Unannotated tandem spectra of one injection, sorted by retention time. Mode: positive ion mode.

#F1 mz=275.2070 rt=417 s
77.0419 (53), 79.0594 (77), 91.0593 (32), 93.0745 (100), 105.0750 (52), 107.0884 (48), 117.0742 (23), 121.1049 (32), 133.9147 (40), 200.0850 (37)

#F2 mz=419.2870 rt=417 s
91.0579 (85), 92.0608 (4), 112.0494 (5), 121.0136 (4), 155.0735 (3), 156.0781 (2), 184.9496 (7), 293.1417 (7), 380.0531 (3), 419.2841 (100)

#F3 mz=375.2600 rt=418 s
93.0746 (6), 131.0465 (7), 149.0250 (9), 168.7907 (6), 175.1369 (9), 248.1203 (10), 249.1152 (9), 330.1794 (6), 336.8667 (7), 375.2578 (100)

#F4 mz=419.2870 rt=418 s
83.0157 (1), 91.0582 (30), 98.0385 (2), 171.0665 (4), 171.1125 (1), 186.1287 (2), 293.1443 (7), 294.1440 (3), 333.1772 (2), 419.2876 (100)

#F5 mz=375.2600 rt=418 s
98.0356 (4), 159.0476 (7), 162.0381 (7), 168.1429 (7), 171.1149 (8), 172.1110 (4), 198.8258 (5), 328.1522 (4), 362.2197 (4), 375.2604 (100)

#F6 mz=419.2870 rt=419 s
91.0580 (29), 140.1023 (2), 149.0297 (5), 171.0676 (8), 184.9346 (4), 184.9536 (4), 207.8891 (2), 293.1188 (2), 293.1526 (6), 419.2870 (100)

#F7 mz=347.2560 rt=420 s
118.0691 (8), 132.0850 (27), 144.0852 (11), 145.0910 (6), 158.1007 (10), 159.1075 (9), 174.1326 (100), 175.1354 (8), 317.2080 (6), 347.2564 (8)

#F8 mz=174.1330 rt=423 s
91.0583 (21), 115.0567 (15), 117.0617 (50), 118.0679 (17), 130.0685 (55), 132.0837 (16), 143.0774 (19), 144.0847 (100), 145.0892 (17), 158.1008 (46)

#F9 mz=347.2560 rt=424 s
118.0682 (9), 132.0850 (31), 144.0853 (12), 145.0916 (8), 158.1010 (12), 159.1076 (10), 174.1328 (100), 175.1358 (10), 317.2086 (8), 347.2560 (11)

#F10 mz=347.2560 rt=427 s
118.0677 (6), 132.0845 (26), 144.0843 (10), 145.0913 (6), 158.1012 (9), 159.1079 (11), 174.1326 (100), 175.1353 (8), 317.2079 (6), 347.2541 (5)

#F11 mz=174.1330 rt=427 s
91.0579 (37), 115.0566 (16), 117.0620 (48), 118.0665 (16), 130.0694 (50), 131.0759 (12), 143.0791 (24), 144.0842 (100), 145.0887 (18), 158.1017 (49)

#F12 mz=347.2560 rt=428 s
118.0702 (7), 132.0838 (24), 144.0845 (9), 145.0916 (8), 158.1027 (10), 159.1077 (6), 174.1324 (100), 175.1361 (12), 317.2091 (6), 347.2555 (12)

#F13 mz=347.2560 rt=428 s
118.0692 (8), 132.0857 (22), 144.0840 (10), 145.0923 (6), 158.1000 (14), 159.1060 (9), 174.1332 (100), 175.1345 (13), 317.2081 (11), 347.2557 (8)

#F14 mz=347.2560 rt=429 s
118.0691 (8), 132.0832 (21), 134.1006 (7), 144.0848 (11), 145.0913 (11), 158.1025 (11), 159.1060 (8), 174.1330 (100), 175.1351 (9), 317.2072 (9)

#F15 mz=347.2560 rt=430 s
118.0697 (13), 131.0772 (10), 132.0860 (27), 145.0930 (10), 158.0977 (12), 159.1075 (7), 174.1330 (100), 175.1372 (16), 317.2167 (7), 347.2571 (11)

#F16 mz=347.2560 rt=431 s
105.0735 (7), 118.0670 (14), 132.0850 (33), 144.0800 (16), 159.1114 (8), 174.1322 (100), 175.1361 (17), 317.2118 (9), 318.2105 (6), 347.2514 (18)

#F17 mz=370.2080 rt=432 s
121.0327 (9), 149.0276 (100), 150.0309 (8), 198.0613 (3), 211.0678 (5), 212.0763 (15), 223.0475 (3), 238.0547 (21), 239.0589 (5), 240.0724 (12)

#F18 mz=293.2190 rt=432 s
77.0415 (34), 79.0576 (93), 81.0373 (53), 81.0739 (50), 91.0583 (100), 93.0727 (64), 95.0898 (48), 105.0734 (59), 107.0532 (61), 117.0734 (35)

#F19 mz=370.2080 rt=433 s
93.0360 (2), 121.0333 (12), 149.0278 (100), 150.0312 (6), 211.0698 (8), 212.0764 (15), 238.0563 (25), 239.0584 (5), 240.0725 (15), 268.1035 (3)

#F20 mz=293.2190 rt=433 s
77.0418 (54), 79.0574 (80), 81.0365 (70), 81.0733 (77), 91.0581 (100), 93.0730 (48), 95.0892 (73), 105.0735 (70), 107.0529 (66), 123.0844 (55)

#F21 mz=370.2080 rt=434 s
121.0318 (11), 149.0274 (100), 150.0307 (7), 183.0737 (4), 198.0590 (4), 211.0673 (6), 212.0765 (19), 238.0561 (27), 239.0601 (6), 240.0734 (17)

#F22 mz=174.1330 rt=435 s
91.0580 (28), 106.0667 (16), 117.0605 (49), 118.0683 (22), 130.0690 (50), 132.0838 (27), 143.0777 (21), 144.0854 (100), 145.0907 (18), 158.1019 (40)

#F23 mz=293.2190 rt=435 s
77.0417 (43), 79.0574 (77), 81.0354 (43), 81.0744 (59), 91.0585 (95), 93.0732 (100), 95.0904 (75), 105.0735 (82), 107.0525 (72), 117.0729 (38)

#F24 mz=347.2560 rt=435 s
118.0694 (9), 132.0847 (27), 144.0856 (13), 145.0923 (6), 158.1009 (11), 159.1091 (9), 174.1334 (100), 175.1365 (10), 317.2105 (6), 347.2569 (7)

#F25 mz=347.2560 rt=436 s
118.0696 (7), 132.0848 (27), 144.0846 (8), 145.0928 (6), 158.1013 (9), 159.1077 (10), 174.1326 (100), 175.1365 (10), 317.2068 (7), 347.2565 (7)

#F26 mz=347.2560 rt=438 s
118.0696 (6), 132.0853 (32), 144.0855 (10), 145.0927 (6), 158.1009 (13), 159.1085 (11), 174.1328 (100), 175.1369 (10), 317.2090 (8), 347.2550 (8)

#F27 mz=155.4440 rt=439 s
77.0406 (20), 89.0443 (9), 113.0388 (16), 115.0598 (100), 116.0625 (14), 117.0620 (9), 129.0724 (18), 141.0761 (19), 143.0762 (83), 144.0819 (16)

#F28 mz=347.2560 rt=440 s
118.0695 (5), 132.0849 (29), 144.0854 (8), 145.0929 (7), 158.1006 (11), 159.1088 (7), 174.1327 (100), 175.1364 (9), 317.2084 (9), 347.2584 (8)

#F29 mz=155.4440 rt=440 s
89.0407 (12), 91.0555 (38), 114.0485 (13), 115.0588 (100), 116.0650 (33), 127.0571 (28), 130.0746 (11), 142.0673 (15), 143.0769 (48), 144.0869 (23)

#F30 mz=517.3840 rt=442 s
132.0848 (2), 159.1071 (1), 174.1322 (24), 517.3813 (100)

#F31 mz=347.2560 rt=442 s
118.0698 (8), 132.0836 (25), 144.0867 (9), 145.0925 (8), 158.1010 (8), 159.1098 (11), 174.1330 (100), 175.1342 (8), 317.2070 (9), 347.2556 (10)

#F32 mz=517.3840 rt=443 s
132.0825 (1), 159.1087 (1), 174.1331 (14), 517.3814 (100)

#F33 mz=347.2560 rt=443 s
118.0675 (10), 132.0868 (30), 144.0833 (20), 145.0934 (9), 158.1003 (20), 159.1074 (15), 174.1327 (100), 175.1341 (7), 332.2327 (7), 347.2547 (9)

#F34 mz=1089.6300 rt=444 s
655.3459 (1), 1089.6315 (100)

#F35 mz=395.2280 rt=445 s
121.1061 (4), 135.0793 (5), 191.1048 (4), 231.1563 (5), 280.1744 (5), 299.1698 (4), 311.1512 (3), 318.8525 (8), 388.3652 (3), 395.2285 (100)

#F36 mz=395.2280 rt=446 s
119.0500 (3), 119.0886 (2), 129.0749 (2), 135.0821 (6), 137.1014 (5), 163.1170 (2), 175.0803 (4), 191.1115 (20), 192.1106 (6), 395.2233 (100)

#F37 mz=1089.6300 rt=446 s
375.2215 (1), 463.2547 (1), 479.2473 (1), 507.2826 (1), 639.3683 (1), 655.3552 (1), 1089.6296 (100)

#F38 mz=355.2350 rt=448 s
91.0587 (22), 119.0529 (16), 119.0886 (32), 121.0678 (26), 135.0848 (15), 137.0997 (32), 147.0486 (16), 175.0803 (73), 177.1320 (67), 191.1128 (100)

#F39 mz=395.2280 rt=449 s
95.0881 (13), 119.0903 (18), 125.0031 (25), 135.0881 (17), 137.0973 (33), 167.9832 (15), 177.1275 (100), 191.1117 (45), 358.8183 (16), 395.2307 (60)

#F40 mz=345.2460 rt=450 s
118.0673 (13), 132.0828 (28), 134.0993 (13), 158.0988 (18), 159.1029 (14), 163.0493 (17), 174.1311 (100), 175.1393 (15), 192.0909 (11), 284.0732 (10)

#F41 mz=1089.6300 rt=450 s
639.3604 (1), 1089.6296 (100)

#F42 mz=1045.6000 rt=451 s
271.1564 (1), 287.1559 (1), 331.1809 (1), 419.2285 (1), 595.3335 (1), 1045.6017 (100)

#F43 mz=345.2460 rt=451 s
77.0447 (23), 79.0570 (16), 91.0597 (32), 96.0947 (21), 132.0855 (34), 135.0483 (21), 144.0840 (41), 145.0910 (17), 174.1315 (100), 175.1311 (15)

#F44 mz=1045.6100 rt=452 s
199.0936 (1), 200.1054 (1), 214.1210 (1), 315.2215 (1), 419.2368 (1), 507.2864 (1), 595.3389 (1), 611.3280 (1), 1045.6030 (100)

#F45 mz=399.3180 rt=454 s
81.0353 (32), 95.0958 (36), 107.1087 (31), 109.1051 (33), 125.0065 (55), 128.0709 (60), 174.1391 (100), 184.0789 (92), 231.1043 (86), 359.8767 (38)

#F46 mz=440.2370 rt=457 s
59.9931 (8), 61.9887 (6), 88.0249 (100), 116.0572 (41), 117.0571 (7), 132.0884 (9), 135.0816 (8), 148.0254 (22), 148.0349 (7), 170.0993 (6)

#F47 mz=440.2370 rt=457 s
81.0709 (6), 88.0251 (100), 95.0515 (5), 107.0906 (5), 116.0569 (38), 118.0515 (6), 148.0266 (30), 150.0391 (8), 213.1268 (6), 348.2414 (5)

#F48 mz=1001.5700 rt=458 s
199.1010 (1), 200.1088 (1), 287.1506 (1), 463.2610 (1), 479.2487 (1), 551.3108 (2), 567.3071 (1), 1001.5763 (100)

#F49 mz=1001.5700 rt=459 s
199.0992 (1), 214.1225 (1), 271.1582 (1), 287.1537 (1), 375.2053 (1), 463.2599 (1), 551.3175 (1), 567.3033 (1), 1001.5764 (100)

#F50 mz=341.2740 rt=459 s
135.0472 (18), 144.0646 (12), 147.0512 (11), 156.0846 (12), 167.0845 (13), 174.1328 (17), 196.1147 (13), 211.0950 (30), 323.2044 (17), 341.2726 (100)

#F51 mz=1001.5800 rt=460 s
199.1001 (1), 243.1245 (1), 271.1574 (1), 287.1526 (1), 331.1793 (1), 375.2091 (1), 463.2604 (1), 551.3178 (1), 567.3102 (1), 1001.5778 (100)

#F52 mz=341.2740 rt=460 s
130.0696 (11), 133.0695 (17), 135.0465 (52), 143.0829 (12), 146.1042 (21), 163.0423 (13), 174.1339 (57), 227.1514 (13), 272.1598 (19), 341.2726 (100)

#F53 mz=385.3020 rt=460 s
109.0673 (4), 147.0514 (8), 186.1440 (3), 199.1418 (9), 287.8576 (4), 329.2051 (8), 357.2274 (4), 371.2609 (5), 382.3873 (5), 385.3031 (100)

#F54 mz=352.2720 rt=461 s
95.0881 (26), 121.1045 (16), 123.0837 (8), 137.1375 (10), 264.1802 (8), 279.2076 (21), 294.2285 (21), 296.2054 (6), 322.2224 (7), 352.2707 (100)

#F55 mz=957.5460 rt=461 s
142.0601 (1), 200.1062 (1), 214.1270 (2), 271.1564 (1), 287.1521 (1), 331.1807 (1), 419.2332 (1), 479.2614 (1), 507.2838 (1), 957.5498 (100)

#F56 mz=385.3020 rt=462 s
184.0842 (11), 198.1312 (12), 214.1654 (32), 231.1102 (14), 284.1460 (12), 287.8618 (13), 303.8657 (8), 305.8759 (11), 357.2332 (27), 385.2965 (100)

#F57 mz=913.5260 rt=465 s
155.0749 (1), 199.1006 (2), 200.1080 (1), 243.1272 (1), 271.1596 (1), 287.1539 (2), 375.2048 (2), 463.2568 (2), 479.2593 (1), 913.5234 (100)

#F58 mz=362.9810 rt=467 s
59.9925 (9), 61.9881 (3), 88.0249 (100), 89.0249 (13), 90.0211 (23), 91.0147 (3), 116.0566 (84), 117.0592 (18), 118.0531 (20), 119.0571 (5)

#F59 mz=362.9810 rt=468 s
59.9921 (6), 61.9886 (2), 88.0251 (81), 89.0264 (13), 90.0209 (21), 91.0327 (4), 116.0568 (100), 117.0597 (26), 118.0519 (26), 213.9654 (3)

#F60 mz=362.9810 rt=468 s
88.0245 (87), 89.0291 (20), 90.0207 (15), 116.0562 (100), 117.0592 (22), 118.0527 (31), 119.0577 (3), 148.0324 (4), 150.0219 (3), 174.1340 (6)

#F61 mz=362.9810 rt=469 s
59.9922 (4), 72.0824 (3), 88.0248 (100), 89.0279 (12), 90.0205 (22), 116.0558 (79), 117.0591 (14), 118.0534 (32), 119.0554 (4), 119.0868 (2)

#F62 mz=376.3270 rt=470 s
107.0894 (10), 130.0782 (22), 133.1064 (10), 158.1025 (100), 159.1021 (12), 172.1225 (11), 218.0993 (11), 236.1338 (15), 331.2259 (77), 332.2277 (33)

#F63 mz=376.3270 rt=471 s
81.0731 (14), 85.0220 (13), 93.0736 (10), 95.0887 (10), 134.1022 (13), 157.0932 (15), 158.1003 (100), 172.1249 (9), 331.2284 (64), 333.2316 (11)

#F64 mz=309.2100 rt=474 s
99.0428 (34), 105.0761 (17), 118.0810 (19), 133.1079 (11), 135.0455 (100), 146.0805 (12), 161.0983 (72), 209.8784 (83), 210.8832 (19), 227.8872 (22)

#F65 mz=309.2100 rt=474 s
77.0412 (10), 92.0267 (10), 135.0488 (86), 146.0749 (28), 149.0558 (18), 161.1001 (100), 162.1057 (12), 209.8804 (39), 210.8849 (10), 227.8869 (24)

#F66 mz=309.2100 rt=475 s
77.0414 (11), 97.0161 (8), 118.0836 (11), 135.0495 (83), 146.0775 (13), 147.0798 (8), 161.1021 (100), 209.8771 (59), 210.8780 (19), 227.8970 (17)

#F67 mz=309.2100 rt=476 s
91.0596 (32), 107.0510 (23), 118.0801 (18), 135.0481 (82), 146.0785 (26), 161.1004 (100), 209.8801 (83), 210.8816 (22), 227.8880 (39), 250.9165 (16)

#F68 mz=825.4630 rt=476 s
155.0735 (2), 171.0658 (2), 199.0989 (5), 200.1049 (2), 243.1241 (2), 271.1594 (2), 287.1512 (3), 375.2048 (3), 391.2010 (2), 825.4692 (100)

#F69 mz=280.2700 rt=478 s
67.0580 (28), 79.0569 (43), 81.0724 (100), 83.0905 (27), 91.0567 (54), 93.0740 (40), 95.0893 (80), 105.0742 (41), 109.1047 (31), 119.0893 (22)

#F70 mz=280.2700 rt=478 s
67.0577 (26), 79.0575 (53), 81.0718 (100), 91.0584 (61), 93.0747 (33), 95.0899 (94), 105.0749 (27), 107.0878 (26), 109.1044 (30), 119.0898 (24)

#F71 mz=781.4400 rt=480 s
111.0438 (2), 155.0741 (3), 156.0790 (2), 171.0688 (3), 199.1008 (2), 200.1048 (2), 243.1256 (4), 259.1201 (2), 331.1786 (4), 781.4426 (100)

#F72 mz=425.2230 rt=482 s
95.0922 (6), 116.0546 (6), 207.0672 (55), 281.1425 (49), 282.1298 (9), 309.1389 (28), 365.1988 (100), 366.1807 (6), 366.2143 (8), 425.2227 (59)

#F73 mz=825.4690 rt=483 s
186.0874 (3), 199.0998 (3), 243.1220 (4), 281.1399 (4), 287.1503 (3), 365.2001 (23), 425.2232 (91), 426.2279 (4), 825.4703 (100)

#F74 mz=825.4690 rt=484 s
156.0790 (3), 183.1022 (3), 199.0954 (4), 287.1515 (3), 365.2017 (18), 375.2076 (3), 391.2043 (3), 425.2222 (86), 426.2267 (7), 825.4684 (100)

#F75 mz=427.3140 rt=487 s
81.0753 (33), 95.0888 (42), 97.1044 (15), 105.0677 (23), 119.0820 (18), 139.1158 (15), 158.0996 (15), 347.8231 (31), 424.2961 (18), 427.3144 (100)

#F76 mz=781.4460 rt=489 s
155.0731 (5), 170.1029 (3), 199.0916 (2), 200.1046 (5), 243.1216 (3), 271.1646 (2), 303.1363 (4), 331.1808 (6), 585.3216 (2), 781.4425 (100)

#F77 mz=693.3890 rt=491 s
111.0464 (4), 127.0415 (4), 142.0642 (9), 155.0741 (9), 156.0822 (5), 171.0663 (11), 215.0941 (5), 243.1261 (6), 259.1115 (5), 693.3892 (100)

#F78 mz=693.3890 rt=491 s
111.0430 (3), 142.0636 (4), 155.0733 (14), 171.0673 (11), 215.0940 (3), 243.1268 (9), 259.1175 (3), 289.1762 (3), 428.2231 (3), 693.3877 (100)

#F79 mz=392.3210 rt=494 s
55.0566 (6), 82.0706 (6), 93.0741 (6), 94.0297 (5), 98.9884 (5), 119.0921 (5), 219.1750 (23), 262.1849 (100), 263.1876 (41), 342.1932 (8)

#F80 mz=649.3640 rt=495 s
111.0461 (8), 127.0407 (9), 156.0795 (6), 186.0926 (6), 199.0951 (7), 215.0976 (13), 383.2013 (6), 453.2490 (5), 463.2757 (5), 649.3615 (100)

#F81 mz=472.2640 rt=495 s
59.9922 (7), 88.0248 (94), 89.0283 (3), 116.0564 (100), 117.0621 (4), 118.0514 (5), 148.0300 (26), 149.0331 (3), 150.0240 (2), 263.1697 (3)

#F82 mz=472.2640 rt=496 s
59.9924 (5), 88.0252 (79), 90.0202 (4), 95.0799 (6), 102.0625 (3), 116.0564 (100), 117.0611 (5), 118.0508 (5), 148.0290 (24), 150.0132 (3)

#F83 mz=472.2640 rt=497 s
59.9948 (4), 88.0260 (90), 90.0259 (5), 116.0569 (100), 118.0539 (4), 121.0667 (3), 132.0898 (3), 148.0298 (29), 149.0287 (4), 205.1354 (10)

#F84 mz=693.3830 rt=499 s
98.0400 (3), 112.0567 (7), 142.0634 (8), 155.0713 (9), 156.0780 (5), 171.0650 (20), 200.1070 (5), 243.1269 (8), 259.1246 (5), 693.3864 (100)

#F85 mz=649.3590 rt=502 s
95.0490 (6), 98.0377 (5), 111.0435 (11), 112.0489 (5), 127.0408 (14), 142.0676 (8), 156.0805 (9), 186.0885 (6), 337.1697 (4), 649.3637 (100)

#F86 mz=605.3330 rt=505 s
83.0132 (6), 112.0528 (10), 142.0671 (9), 171.0669 (8), 382.1807 (10), 409.2048 (7), 428.2137 (17), 485.2369 (7), 501.2766 (6), 605.3328 (100)

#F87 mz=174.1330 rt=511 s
91.0568 (35), 103.0547 (18), 117.0608 (52), 127.0603 (9), 128.0585 (16), 130.0686 (83), 131.0726 (12), 143.0771 (30), 144.0842 (100), 158.0996 (12)

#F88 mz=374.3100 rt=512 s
95.0916 (65), 144.0885 (42), 151.0645 (39), 158.1139 (61), 159.9756 (39), 163.0459 (45), 165.0399 (100), 274.2583 (53), 338.3400 (46), 355.2426 (45)

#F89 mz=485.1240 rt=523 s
121.1030 (33), 131.0973 (17), 132.0775 (19), 132.0862 (11), 159.1059 (11), 167.9485 (9), 174.1390 (12), 214.1667 (8), 324.1987 (14), 485.1207 (100)

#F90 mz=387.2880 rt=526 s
184.1171 (19), 198.1333 (38), 199.1411 (100), 214.1648 (41), 342.2135 (18), 355.2254 (17), 356.2318 (18), 357.2402 (82), 371.2577 (27), 387.2876 (27)

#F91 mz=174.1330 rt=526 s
106.0676 (22), 115.0566 (28), 116.0626 (16), 117.0621 (36), 130.0710 (47), 143.0797 (28), 144.0864 (100), 156.0855 (20), 158.1016 (55), 159.1007 (15)

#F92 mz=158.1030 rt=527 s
91.0585 (11), 102.0504 (9), 115.0577 (100), 116.0640 (9), 117.0646 (9), 139.0571 (10), 143.0771 (65), 144.0804 (10), 156.0844 (10), 158.0993 (17)

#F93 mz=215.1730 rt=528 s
117.0609 (49), 130.0699 (65), 131.0765 (42), 143.0764 (69), 144.0844 (73), 156.0859 (39), 158.1007 (100), 170.1011 (48), 184.1171 (79), 198.1340 (42)

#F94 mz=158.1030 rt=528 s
91.0593 (17), 115.0595 (89), 116.0619 (49), 117.0614 (47), 130.0695 (48), 141.0562 (23), 142.0691 (35), 143.0790 (100), 156.0860 (20), 158.0999 (21)

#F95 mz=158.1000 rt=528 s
89.0433 (18), 91.0583 (18), 115.0576 (100), 116.0620 (25), 117.0595 (24), 130.0714 (23), 142.0705 (29), 143.0785 (80), 144.0860 (17), 158.0985 (18)

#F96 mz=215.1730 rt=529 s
117.0617 (48), 130.0687 (73), 143.0766 (84), 144.0848 (71), 158.0999 (100), 170.1019 (53), 171.1040 (43), 184.1179 (78), 198.1331 (40), 200.1502 (61)

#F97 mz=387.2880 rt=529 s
184.1163 (18), 198.1330 (45), 199.1403 (100), 214.1643 (40), 342.2155 (20), 356.2305 (20), 357.2389 (91), 358.2426 (18), 371.2544 (37), 387.2858 (33)

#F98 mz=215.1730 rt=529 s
117.0614 (41), 130.0693 (74), 143.0755 (71), 144.0845 (75), 158.0995 (100), 170.1001 (55), 184.1163 (95), 185.1242 (42), 198.1338 (43), 200.1494 (55)

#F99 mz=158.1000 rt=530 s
91.0570 (14), 114.0438 (11), 115.0582 (100), 116.0654 (35), 117.0591 (20), 128.0688 (13), 130.0730 (26), 142.0675 (15), 143.0776 (82), 156.0816 (25)

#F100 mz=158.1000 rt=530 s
91.0603 (16), 115.0578 (100), 116.0613 (15), 117.0637 (27), 127.0610 (25), 128.0585 (21), 130.0643 (21), 142.0717 (12), 143.0765 (71), 158.1032 (16)

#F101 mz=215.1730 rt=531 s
117.0597 (47), 130.0685 (86), 143.0770 (52), 144.0867 (47), 156.0870 (35), 157.0948 (41), 158.1013 (100), 170.1016 (35), 184.1166 (51), 200.1494 (31)

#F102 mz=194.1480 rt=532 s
115.0592 (27), 117.0620 (60), 130.0695 (100), 131.0779 (29), 143.0773 (82), 144.0850 (73), 156.0851 (49), 158.1009 (90), 170.1026 (39), 184.1166 (63)

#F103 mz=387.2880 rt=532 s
198.1327 (39), 199.1402 (100), 214.1633 (42), 342.2145 (17), 356.2325 (17), 357.2399 (81), 358.2398 (21), 371.2560 (37), 372.2566 (17), 387.2873 (25)

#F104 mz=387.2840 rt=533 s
184.1153 (28), 198.1330 (47), 199.1396 (100), 200.1469 (23), 214.1644 (57), 342.2172 (28), 355.2243 (17), 356.2321 (22), 357.2389 (67), 371.2581 (29)

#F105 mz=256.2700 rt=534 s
72.0795 (9), 74.0634 (15), 81.0743 (20), 83.0876 (8), 88.0796 (100), 102.0947 (60), 110.1001 (12), 116.1095 (17), 124.1116 (8), 256.2695 (32)

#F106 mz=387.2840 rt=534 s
184.1160 (28), 198.1330 (47), 199.1407 (100), 200.1438 (23), 214.1645 (66), 342.2099 (28), 357.2402 (80), 358.2418 (22), 371.2546 (22), 387.2865 (39)

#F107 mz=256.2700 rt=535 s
74.0645 (27), 88.0795 (100), 91.0606 (18), 97.1042 (15), 102.0936 (70), 114.0944 (7), 116.1101 (28), 145.1396 (7), 254.0826 (8), 256.2693 (51)

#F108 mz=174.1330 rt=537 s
91.0558 (18), 117.0644 (81), 130.0669 (41), 131.0745 (26), 132.0843 (22), 143.0684 (22), 143.0815 (19), 144.0858 (100), 145.0875 (30), 158.1032 (50)

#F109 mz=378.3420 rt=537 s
81.0733 (30), 107.0853 (18), 141.0728 (15), 142.0814 (13), 144.0998 (13), 157.1038 (100), 158.1107 (20), 159.1226 (45), 162.0574 (12), 225.1647 (16)

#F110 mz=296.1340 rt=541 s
141.0744 (21), 197.0647 (42), 224.0790 (22), 225.0630 (49), 226.0586 (29), 234.0620 (18), 252.0721 (100), 266.0861 (21), 267.0952 (34), 296.1354 (26)

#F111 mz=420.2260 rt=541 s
91.0576 (23), 105.0708 (13), 106.0758 (15), 151.0783 (9), 198.0266 (10), 224.1597 (9), 237.1562 (8), 296.2887 (9), 307.1328 (9), 420.2259 (100)

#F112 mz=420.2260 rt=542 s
117.0616 (9), 153.0809 (9), 214.0906 (8), 216.1475 (8), 227.1626 (5), 287.1055 (7), 287.2086 (6), 302.1871 (10), 318.1240 (20), 420.2235 (100)

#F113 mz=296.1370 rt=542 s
115.0581 (20), 141.0742 (25), 197.0649 (37), 224.0753 (19), 225.0613 (49), 226.0590 (28), 252.0720 (100), 266.0892 (18), 267.0956 (31), 296.1354 (26)

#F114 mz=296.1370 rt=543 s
141.0736 (31), 197.0661 (30), 224.0747 (20), 225.0614 (48), 226.0584 (22), 252.0713 (100), 253.0771 (18), 266.0878 (21), 267.0948 (28), 296.1354 (25)

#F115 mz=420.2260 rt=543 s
106.9085 (5), 131.0751 (5), 131.0840 (5), 216.1437 (7), 287.1370 (5), 296.1223 (9), 318.1104 (6), 318.1315 (5), 340.1467 (8), 420.2218 (100)

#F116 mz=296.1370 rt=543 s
115.0592 (15), 141.0742 (24), 197.0667 (35), 224.0764 (16), 225.0607 (44), 226.0578 (22), 252.0720 (100), 266.0885 (16), 267.0947 (25), 296.1340 (26)

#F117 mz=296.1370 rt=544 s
141.0752 (20), 197.0647 (28), 224.0736 (15), 225.0604 (46), 226.0590 (24), 252.0721 (100), 253.0733 (19), 266.0870 (15), 267.0952 (33), 296.1365 (21)

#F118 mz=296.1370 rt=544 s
141.0757 (15), 197.0632 (24), 224.0769 (16), 225.0596 (47), 226.0598 (22), 252.0713 (100), 253.0749 (14), 266.0897 (16), 267.0954 (30), 296.1369 (15)

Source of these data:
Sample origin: Gaeumannomyces graminis
Acquired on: Xevo G2 Q-Tof
Preparation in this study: Extracts from agar cultures analysed by LC-MS on a Xevo G2 Q-Tof, centroid data; three injections per sample.
Title: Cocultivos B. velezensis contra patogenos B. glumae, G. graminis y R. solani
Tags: coculture
